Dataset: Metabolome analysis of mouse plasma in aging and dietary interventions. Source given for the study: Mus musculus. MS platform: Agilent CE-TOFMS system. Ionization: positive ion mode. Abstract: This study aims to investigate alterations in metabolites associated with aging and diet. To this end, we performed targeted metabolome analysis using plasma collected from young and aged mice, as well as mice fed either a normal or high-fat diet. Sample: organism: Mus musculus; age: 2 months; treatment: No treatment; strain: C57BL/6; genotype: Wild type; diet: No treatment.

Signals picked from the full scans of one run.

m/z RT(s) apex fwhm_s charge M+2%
66.427 832 5.8e3 7 - -
66.766 832 4.1e3 7 - -
97.212 832 2.4e3 6 - -
267.235 832 2.3e3 29 - -
66.507 833 5.1e3 9 - -
67.138 834 4.1e3 7 - -
385.299 835 2.4e3 9 - -
135.028 836 3.2e3 22 - -
154.059 836 2.7e3 7 - -
83.150 836 2.6e3 40 - -
429.320 838 2.3e3 39 - -
67.446 839 2.4e3 7 - -
122.059 840 2.3e3 9 - -
425.220 841 6.5e3 8 - -
68.019 841 4.2e3 10 - -
67.181 842 3.2e3 5 - -
67.370 842 2.5e3 9 - -
295.155 843 4.6e3 4 - -
66.870 844 3.7e3 4 - -
287.162 844 2.7e3 5 2 -
369.296 846 4.5e3 8 - -
66.776 846 4.1e3 8 - -
297.239 846 2.9e3 25 - -
66.015 846 8.9e3 10 - -
385.291 846 2.9e3 77 - -
84.077 848 2.2e3 56 - -
116.986 848 5.1e3 9 - -
117.008 848 2.8e3 9 - -
87.081 848 2.7e3 20 - -
134.039 848 2.5e3 20 - -
97.171 849 3.8e3 11 - -
129.033 851 6.5e3 5 - -
68.024 852 3.8e3 4 - -
112.039 852 3.6e3 5 - -
377.330 852 3.1e3 63 - -
66.851 853 3.4e3 7 - -
161.059 853 3.1e3 239 - -
66.988 854 3.2e3 5 - -
64.951 854 2.3e3 11 - -
153.035 854 6.7e3 4 - -
165.063 855 7.2e3 99 - -
135.024 855 3.9e3 10 - -
64.017 855 3.1e3 39 - -
134.039 855 2.8e3 8 - -
67.294 855 2.7e3 7 - -
66.024 856 8.6e3 9 - -
68.075 858 2.7e3 5 - -
67.219 858 2.9e3 4 - -
67.366 858 2.5e3 5 - -
267.229 859 2.2e3 11 - -
65.986 860 9.0e3 6 - -
68.020 860 4.4e3 14 - -
66.945 861 3.2e3 5 - -
90.057 861 2.2e3 7 - -
64.980 862 2.5e3 9 - -
197.224 862 2.4e3 20 - -
107.069 862 3.9e3 29 - -
457.346 862 2.7e3 10 - -
101.009 864 2.2e3 15 - -
267.229 866 2.5e3 7 - -
66.964 868 3.2e3 7 - -
297.246 868 2.3e3 5 - -
107.073 870 3.2e3 4 - -
165.058 871 6.1e3 5 - -
116.991 871 5.1e3 7 - -
64.017 871 3.1e3 83 - -
97.171 872 7.3e3 27 - -
429.320 872 2.2e3 17 - -
165.063 873 5.9e3 7 - -
68.017 873 4.4e3 8 - -
297.239 873 2.5e3 6 - -
66.714 874 4.3e3 4 - -
184.170 874 3.1e3 4 - -
67.579 875 2.2e3 6 - -
107.069 876 4.1e3 7 - -
135.028 876 3.3e3 17 - -
385.291 876 2.7e3 169 - -
243.188 876 2.6e3 5 2 -
66.230 876 8.1e3 12 - -
66.479 876 5.5e3 8 - -
135.024 876 3.5e3 4 - -
122.059 876 2.4e3 81 - -
68.021 878 4.3e3 6 - -
66.634 878 4.3e3 5 - -
84.962 878 2.7e3 27 - -
66.794 879 3.6e3 7 - -
107.073 881 3.4e3 5 - -
243.188 881 2.4e3 16 - -
97.216 881 2.2e3 5 - -
429.329 881 2.2e3 5 - -
67.437 882 2.4e3 4 - -
64.984 883 2.7e3 5 - -
66.729 884 4.1e3 5 - -
66.747 884 3.9e3 3 - -
66.348 884 6.5e3 6 - -
153.031 885 7.7e3 83 - -
165.063 885 6.2e3 19 - -
66.376 886 6.2e3 7 - -
66.568 886 4.7e3 4 - -
67.475 886 2.3e3 5 - -
